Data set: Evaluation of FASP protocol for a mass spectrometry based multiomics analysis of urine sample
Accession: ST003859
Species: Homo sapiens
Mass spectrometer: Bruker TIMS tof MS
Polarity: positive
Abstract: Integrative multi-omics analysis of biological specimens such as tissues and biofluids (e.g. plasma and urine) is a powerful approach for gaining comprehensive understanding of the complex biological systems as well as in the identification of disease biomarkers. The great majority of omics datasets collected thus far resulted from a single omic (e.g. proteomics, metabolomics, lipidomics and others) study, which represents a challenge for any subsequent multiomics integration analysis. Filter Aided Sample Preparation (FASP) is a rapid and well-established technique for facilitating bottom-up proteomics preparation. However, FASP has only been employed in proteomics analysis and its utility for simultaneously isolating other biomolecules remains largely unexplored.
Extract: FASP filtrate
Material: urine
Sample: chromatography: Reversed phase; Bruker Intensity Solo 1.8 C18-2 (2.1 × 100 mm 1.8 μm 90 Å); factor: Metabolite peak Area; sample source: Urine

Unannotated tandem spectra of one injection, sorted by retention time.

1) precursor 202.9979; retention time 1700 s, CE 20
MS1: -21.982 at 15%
{"Mz": [48.9741, 66.9846, 85.1001, 112.9641, 148.9899, 168.8698, 170.9966],
 "RelativeIntensity": [29, 29, 29, 71, 100, 29, 29]}

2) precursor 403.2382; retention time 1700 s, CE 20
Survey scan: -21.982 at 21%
{"Mz": [40.9785, 58.0765, 185.1938, 221.9702, 238.9753, 289.0848, 306.2068, 316.2159, 362.7071, 365.2979, 371.4094, 396.3058],
 "RelativeIntensity": [100, 100, 100, 100, 100, 100, 100, 100, 100, 100, 100, 100]}

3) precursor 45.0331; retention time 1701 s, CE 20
{"Mz": [42.3839],
 "RelativeIntensity": [100]}

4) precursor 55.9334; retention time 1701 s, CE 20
{"Mz": [50.6692, 55.9335],
 "RelativeIntensity": [21, 100]}

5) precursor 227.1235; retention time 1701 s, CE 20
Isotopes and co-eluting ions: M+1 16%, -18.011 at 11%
{"Mz": [46.0363, 68.9620, 124.8510, 128.0574, 129.8598, 138.9992, 160.0980, 162.9946, 171.8238, 173.9234, 177.9552, 183.0442],
 "RelativeIntensity": [84, 16, 16, 100, 16, 16, 16, 16, 16, 16, 16, 85]}

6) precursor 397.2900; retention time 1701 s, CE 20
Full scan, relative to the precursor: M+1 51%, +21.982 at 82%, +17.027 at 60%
{"Mz": [45.0331, 46.0357, 57.0890, 121.0609, 133.0837, 145.8923, 147.0817, 221.1420, 227.1247, 229.9174, 265.0094, 267.0271, 271.1542, 281.9302, 291.2271, 293.9337, 336.9907],
 "RelativeIntensity": [100, 27, 29, 30, 35, 33, 30, 6, 15, 25, 6, 25, 16, 26, 26, 21, 26]}

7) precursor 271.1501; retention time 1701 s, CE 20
{"Mz": [57.0733, 83.0351, 118.9792, 131.0662, 138.9621, 185.9450, 189.0876, 209.9268, 210.9685, 225.2182, 235.9116, 245.2358, 247.2039],
 "RelativeIntensity": [72, 11, 39, 11, 100, 36, 11, 66, 40, 57, 11, 11, 11]}

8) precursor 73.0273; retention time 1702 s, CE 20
{"Mz": [58.0621],
 "RelativeIntensity": [100]}

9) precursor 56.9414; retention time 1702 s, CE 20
{"Mz": [55.9346, 56.9647, 57.1186, 62.8467, 99.2952, 102.2615, 102.9397, 109.1510, 130.3761, 202.8435, 207.8887, 221.7455, 224.5252, 226.4890, 258.7728, 282.0439, 306.5424, 313.4495, 315.9980, 362.1565, 385.1897, 628.8868],
 "RelativeIntensity": [42, 100, 9, 9, 9, 9, 9, 9, 9, 9, 9, 9, 9, 9, 9, 9, 9, 9, 9, 9, 9, 10]}

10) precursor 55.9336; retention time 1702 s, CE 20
{"Mz": [45.8800, 55.9324],
 "RelativeIntensity": [14, 100]}

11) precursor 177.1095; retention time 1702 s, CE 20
{"Mz": [48.0077, 55.9345, 71.9489, 84.0320, 112.9888, 156.1610, 159.8893],
 "RelativeIntensity": [17, 76, 100, 17, 74, 17, 17]}

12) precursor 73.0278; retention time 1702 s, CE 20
{"Mz": [44.7963, 53.0196, 65.8752, 67.1056, 71.3632],
 "RelativeIntensity": [100, 100, 100, 100, 100]}

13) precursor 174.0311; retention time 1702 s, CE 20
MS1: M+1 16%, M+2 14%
{"Mz": [43.2002, 46.5553, 74.7266, 80.7565, 86.9617, 102.7707, 165.4883],
 "RelativeIntensity": [100, 100, 100, 100, 100, 100, 100]}

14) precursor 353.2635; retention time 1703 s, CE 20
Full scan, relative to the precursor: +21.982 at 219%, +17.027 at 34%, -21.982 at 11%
{"Mz": [53.0391, 62.0840, 122.0673, 214.1536, 225.0433, 274.2692, 281.9806],
 "RelativeIntensity": [100, 17, 92, 17, 88, 17, 17]}

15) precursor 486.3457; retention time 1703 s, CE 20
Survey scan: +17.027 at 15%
{"Mz": [57.0689, 105.0683, 117.0970, 178.1482, 207.8679, 225.7657, 286.1341, 291.2326, 309.3668, 313.8949, 325.2398, 371.0369, 396.2620, 399.1394, 403.0678, 407.3390, 416.2461, 441.3136],
 "RelativeIntensity": [100, 9, 9, 9, 22, 9, 9, 39, 9, 9, 48, 9, 9, 9, 9, 9, 38, 20]}

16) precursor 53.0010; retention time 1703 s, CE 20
{"Mz": [48.4618, 51.3044, 53.0009],
 "RelativeIntensity": [11, 11, 100]}

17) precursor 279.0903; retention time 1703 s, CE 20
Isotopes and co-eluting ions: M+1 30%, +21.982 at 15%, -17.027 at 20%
{"Mz": [43.0700, 57.0690, 72.9361, 75.8873, 114.9808, 118.9394, 130.9780, 132.9691, 135.9440, 158.9724, 160.9616, 160.9876, 172.9960, 176.9836, 178.9984, 187.0293, 190.1546, 196.0009, 203.8902, 219.7885, 220.0360, 235.8175],
 "RelativeIntensity": [61, 33, 32, 6, 28, 22, 21, 17, 30, 62, 100, 23, 6, 30, 72, 6, 6, 19, 6, 6, 34, 6]}

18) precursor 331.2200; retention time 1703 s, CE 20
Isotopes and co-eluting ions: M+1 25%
{"Mz": [43.0632, 44.9837, 45.0324, 55.9343, 55.9487, 122.8918, 133.9074, 153.9066, 158.1313, 167.9805, 174.0315, 178.8159, 192.0620, 208.9531, 226.9605, 229.9835, 230.9574, 247.2183, 308.3282, 312.8876, 324.0675, 331.2201],
 "RelativeIntensity": [38, 8, 18, 42, 26, 8, 10, 8, 8, 9, 22, 8, 50, 44, 28, 30, 34, 28, 8, 8, 8, 100]}

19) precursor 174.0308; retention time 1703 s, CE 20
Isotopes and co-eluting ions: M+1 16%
{"Mz": [41.5966, 55.9344, 58.3895, 64.8080, 66.5531, 88.2799, 110.9945, 118.7594, 139.5817],
 "RelativeIntensity": [17, 100, 17, 17, 17, 17, 17, 17, 17]}

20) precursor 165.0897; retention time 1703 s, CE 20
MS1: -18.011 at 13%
{"Mz": [56.5085, 59.1184, 62.4809, 84.3550, 86.1618, 96.3603],
 "RelativeIntensity": [100, 100, 100, 100, 100, 100]}

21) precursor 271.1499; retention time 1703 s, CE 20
{"Mz": [45.0319, 119.0490, 145.8147, 157.8152, 195.0848, 212.9959, 225.0012, 254.2441],
 "RelativeIntensity": [58, 66, 10, 10, 38, 30, 10, 100]}

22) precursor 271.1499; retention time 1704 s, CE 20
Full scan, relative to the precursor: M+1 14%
{"Mz": [45.0335, 132.9024, 142.9407, 152.9019, 208.1358, 227.8535, 236.1024],
 "RelativeIntensity": [100, 38, 31, 47, 6, 6, 6]}

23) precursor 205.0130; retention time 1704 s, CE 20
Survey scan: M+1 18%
{"Mz": [41.2991, 43.8243, 48.1821, 85.6345, 88.4010, 102.8855, 104.9749, 106.5038, 110.2572, 138.7621, 139.6671],
 "RelativeIntensity": [100, 100, 100, 100, 100, 100, 100, 100, 100, 100, 100]}

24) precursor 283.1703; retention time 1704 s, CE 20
{"Mz": [43.0170, 45.0330, 57.0710, 57.5435, 69.0665, 69.2965, 72.0430, 74.2897, 75.7614, 85.8048, 91.5074, 137.6535, 147.9290, 149.8776, 195.4929, 206.4951, 211.0434, 268.7942],
 "RelativeIntensity": [9, 100, 15, 4, 49, 4, 23, 4, 4, 4, 4, 4, 4, 4, 4, 4, 20, 4]}

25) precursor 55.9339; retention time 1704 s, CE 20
{"Mz": [53.7177, 55.9362],
 "RelativeIntensity": [26, 100]}

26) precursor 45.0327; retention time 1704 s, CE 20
{"Mz": [40.3911],
 "RelativeIntensity": [100]}

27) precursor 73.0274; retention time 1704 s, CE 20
{"Mz": [48.2869, 48.7709, 53.9668, 55.9344, 68.1395],
 "RelativeIntensity": [6, 6, 6, 100, 6]}

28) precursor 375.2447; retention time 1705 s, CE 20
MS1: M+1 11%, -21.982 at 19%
{"Mz": [132.9838, 159.0182, 165.0175, 198.9255, 261.2197, 313.9898, 337.2365, 368.6943, 375.2473],
 "RelativeIntensity": [15, 9, 3, 10, 4, 11, 3, 3, 100]}

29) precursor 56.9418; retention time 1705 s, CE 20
{"Mz": [50.5138],
 "RelativeIntensity": [100]}

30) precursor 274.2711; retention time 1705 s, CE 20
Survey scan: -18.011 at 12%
{"Mz": [116.0753, 144.8257, 174.0793, 184.0150, 199.9039, 205.1962, 211.2059, 225.7894, 256.2633, 274.2729],
 "RelativeIntensity": [13, 13, 42, 13, 13, 13, 13, 13, 33, 100]}

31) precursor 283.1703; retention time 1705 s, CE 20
{"Mz": [43.0163, 45.0329, 57.0686, 60.1452, 61.0417, 67.4356, 69.0686, 95.5596, 97.0995, 101.5792, 102.1725, 116.7299, 119.0696, 140.9704, 162.0129, 195.1283, 231.9716, 236.8371, 273.0493],
 "RelativeIntensity": [17, 100, 20, 4, 16, 4, 34, 4, 24, 4, 4, 4, 21, 4, 4, 13, 4, 4, 10]}

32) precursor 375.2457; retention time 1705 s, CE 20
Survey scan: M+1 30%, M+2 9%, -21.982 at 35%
{"Mz": [78.9029, 94.9828, 151.0034, 187.9872, 283.9052, 289.7158, 315.1903, 332.3590, 341.9280, 375.2440],
 "RelativeIntensity": [2, 2, 2, 12, 2, 2, 14, 2, 9, 100]}

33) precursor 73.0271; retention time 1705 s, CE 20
{"Mz": [40.0800, 54.2721, 59.7096],
 "RelativeIntensity": [100, 100, 100]}

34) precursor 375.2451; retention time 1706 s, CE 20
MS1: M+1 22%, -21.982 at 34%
{"Mz": [56.9750, 90.9789, 105.0683, 153.8091, 189.2238, 256.9505, 292.3193, 297.7944, 311.8119, 375.2458],
 "RelativeIntensity": [3, 3, 3, 3, 3, 3, 3, 3, 11, 100]}

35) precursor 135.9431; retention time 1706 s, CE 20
{"Mz": [49.4914, 55.9343, 70.0101, 114.1563],
 "RelativeIntensity": [22, 100, 22, 24]}

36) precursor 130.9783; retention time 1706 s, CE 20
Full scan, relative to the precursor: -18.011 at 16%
{"Mz": [50.6950, 65.0487, 71.2040, 73.9352, 76.3769, 78.0331, 79.3363, 84.8031, 107.7891],
 "RelativeIntensity": [19, 19, 19, 19, 19, 100, 19, 19, 19]}

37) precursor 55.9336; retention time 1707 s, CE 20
{"Mz": [55.9335],
 "RelativeIntensity": [100]}

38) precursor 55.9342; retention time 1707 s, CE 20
{"Mz": [55.9334],
 "RelativeIntensity": [100]}

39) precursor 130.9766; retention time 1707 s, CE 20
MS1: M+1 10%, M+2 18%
{"Mz": [48.6458, 74.2925, 90.3354, 103.4474, 103.5369, 125.3573],
 "RelativeIntensity": [100, 100, 100, 100, 100, 100]}

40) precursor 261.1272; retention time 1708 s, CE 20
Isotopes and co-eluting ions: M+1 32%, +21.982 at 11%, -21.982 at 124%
{"Mz": [71.9524, 97.9431, 131.0770, 149.9778, 156.9890, 172.1536, 186.8896, 216.1061, 261.1291],
 "RelativeIntensity": [100, 46, 13, 60, 57, 13, 13, 13, 60]}

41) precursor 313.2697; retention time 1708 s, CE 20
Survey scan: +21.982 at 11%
{"Mz": [57.0702, 80.9261, 82.9461, 82.9592, 89.9057, 127.9753, 139.0585, 176.8541, 223.1520, 256.0041, 313.2664],
 "RelativeIntensity": [96, 18, 100, 33, 18, 18, 18, 18, 18, 18, 75]}

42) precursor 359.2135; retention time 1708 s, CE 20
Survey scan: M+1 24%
{"Mz": [41.0381, 98.0338, 114.9402, 207.2614, 222.8703, 246.8999, 279.7889, 279.8995, 307.3575, 336.4057, 359.2139],
 "RelativeIntensity": [100, 18, 18, 18, 18, 90, 18, 58, 18, 18, 36]}

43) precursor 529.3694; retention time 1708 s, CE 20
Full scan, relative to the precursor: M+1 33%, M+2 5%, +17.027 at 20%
{"Mz": [45.0300, 65.0918, 71.0844, 83.0177, 86.9939, 97.9466, 109.0984, 112.0369, 204.9486, 291.0684, 296.8080, 298.8042, 304.9539, 327.9524, 332.9094, 403.2263, 439.2893, 453.6690, 462.9760, 518.0083, 519.4652],
 "RelativeIntensity": [74, 13, 83, 100, 13, 13, 13, 13, 13, 13, 13, 13, 13, 67, 13, 36, 13, 13, 13, 13, 13]}

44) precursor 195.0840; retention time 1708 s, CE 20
{"Mz": [45.0323, 90.0488, 102.9492, 109.0870, 130.9219, 132.8427, 135.0454, 149.0513],
 "RelativeIntensity": [85, 13, 100, 13, 51, 13, 79, 13]}

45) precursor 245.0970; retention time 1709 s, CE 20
{"Mz": [98.0867, 131.0481, 156.1610, 173.8280, 173.8570, 192.9215, 201.0544],
 "RelativeIntensity": [24, 100, 24, 24, 24, 24, 73]}

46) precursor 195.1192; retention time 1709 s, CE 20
{"Mz": [42.8981, 55.3496, 56.9641, 59.3179, 80.5307, 103.7113, 125.1884, 135.0527],
 "RelativeIntensity": [15, 15, 55, 15, 15, 15, 15, 100]}

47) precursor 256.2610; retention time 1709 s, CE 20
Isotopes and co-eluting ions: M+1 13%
{"Mz": [45.0616, 55.0165, 66.0105, 68.9724, 98.9853, 102.9365, 132.9587, 144.9316, 204.2068, 223.7722, 256.2628],
 "RelativeIntensity": [98, 88, 18, 18, 98, 18, 18, 18, 18, 18, 100]}

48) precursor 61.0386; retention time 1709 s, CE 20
{"Mz": [60.0136],
 "RelativeIntensity": [100]}

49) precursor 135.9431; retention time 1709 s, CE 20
{"Mz": [48.8763, 59.6901, 62.0939, 71.8287, 81.6431, 86.8489, 90.5267, 121.5157, 130.1573],
 "RelativeIntensity": [100, 100, 100, 100, 100, 100, 100, 100, 100]}

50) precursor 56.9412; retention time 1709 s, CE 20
{"Mz": [55.9336],
 "RelativeIntensity": [100]}

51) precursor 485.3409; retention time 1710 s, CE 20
{"Mz": [45.0575, 50.0147, 60.9474, 70.9919, 113.0938, 135.0713, 147.0772, 176.1066, 359.3623, 395.1772, 407.8433, 408.2343, 454.2852, 456.8549, 459.5194, 459.8770],
 "RelativeIntensity": [15, 63, 15, 15, 27, 100, 60, 15, 15, 55, 60, 25, 15, 15, 15, 78]}

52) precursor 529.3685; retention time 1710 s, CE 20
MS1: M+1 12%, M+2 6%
{"Mz": [89.0641, 101.8550, 105.0232, 107.9507, 121.9076, 133.0824, 143.9531, 163.1512, 221.0860, 247.7429, 249.0310, 276.2404, 313.1156, 340.3000, 376.1680, 389.4521, 434.7354, 452.5382, 459.3442, 496.1230, 510.5660, 514.3873],
 "RelativeIntensity": [83, 19, 19, 19, 19, 100, 19, 19, 19, 19, 19, 62, 19, 19, 19, 19, 19, 19, 19, 19, 19, 19]}

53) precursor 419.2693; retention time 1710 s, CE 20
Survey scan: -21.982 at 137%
{"Mz": [100.9939, 147.1348, 163.1231, 222.0124, 343.8669, 345.7113, 416.4266, 419.2737],
 "RelativeIntensity": [24, 24, 24, 24, 24, 24, 24, 100]}

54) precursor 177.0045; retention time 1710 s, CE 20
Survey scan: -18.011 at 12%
{"Mz": [47.1793, 56.9399, 67.1468, 69.7263, 78.2341, 118.9423, 151.3590, 173.7783],
 "RelativeIntensity": [25, 39, 25, 25, 25, 100, 25, 25]}

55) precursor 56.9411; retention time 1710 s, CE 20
{"Mz": [48.5056, 52.9029],
 "RelativeIntensity": [100, 100]}

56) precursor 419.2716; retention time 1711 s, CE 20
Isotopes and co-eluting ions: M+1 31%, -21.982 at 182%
{"Mz": [45.0332, 48.9994, 295.0505, 343.0571, 373.8062, 387.3458, 419.2701],
 "RelativeIntensity": [100, 12, 12, 12, 12, 12, 30]}

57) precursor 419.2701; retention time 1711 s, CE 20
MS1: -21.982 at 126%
{"Mz": [68.0565, 108.8753, 125.0900, 130.9993, 157.9890, 175.1859, 184.9672, 207.0239, 214.8719, 260.8466, 261.9734, 263.0531, 267.8674, 332.9094, 359.2105, 386.0786, 414.0789, 419.2718],
 "RelativeIntensity": [23, 23, 23, 62, 23, 23, 23, 23, 95, 33, 23, 23, 23, 23, 100, 23, 23, 74]}

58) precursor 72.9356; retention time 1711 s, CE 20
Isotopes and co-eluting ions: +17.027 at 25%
{"Mz": [46.5295, 55.9341, 69.1605],
 "RelativeIntensity": [17, 100, 17]}

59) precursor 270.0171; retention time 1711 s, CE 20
{"Mz": [50.0145, 55.9332, 57.0333, 61.9924, 132.0030, 140.9601, 149.9040, 213.2024, 228.8058, 236.7622, 242.9570, 243.1776, 244.9738],
 "RelativeIntensity": [100, 60, 64, 18, 48, 38, 50, 18, 18, 18, 18, 18, 36]}

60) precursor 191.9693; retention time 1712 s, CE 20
{"Mz": [78.9587, 83.0522, 92.9125, 99.0948, 105.9562, 119.9167, 129.9905, 149.8930],
 "RelativeIntensity": [19, 19, 19, 19, 19, 19, 100, 19]}

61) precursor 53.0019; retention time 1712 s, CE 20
{"Mz": [53.0011],
 "RelativeIntensity": [100]}

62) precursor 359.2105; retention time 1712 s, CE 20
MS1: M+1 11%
{"Mz": [121.0711, 154.9437, 169.9886, 318.7476, 359.2143],
 "RelativeIntensity": [27, 9, 35, 9, 100]}

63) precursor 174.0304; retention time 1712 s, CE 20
{"Mz": [51.8180, 64.8055, 75.5550, 80.7000, 101.7836, 108.1941, 128.0179, 134.6604, 137.5982, 138.8806, 149.7083],
 "RelativeIntensity": [100, 100, 100, 100, 100, 100, 100, 100, 100, 100, 100]}
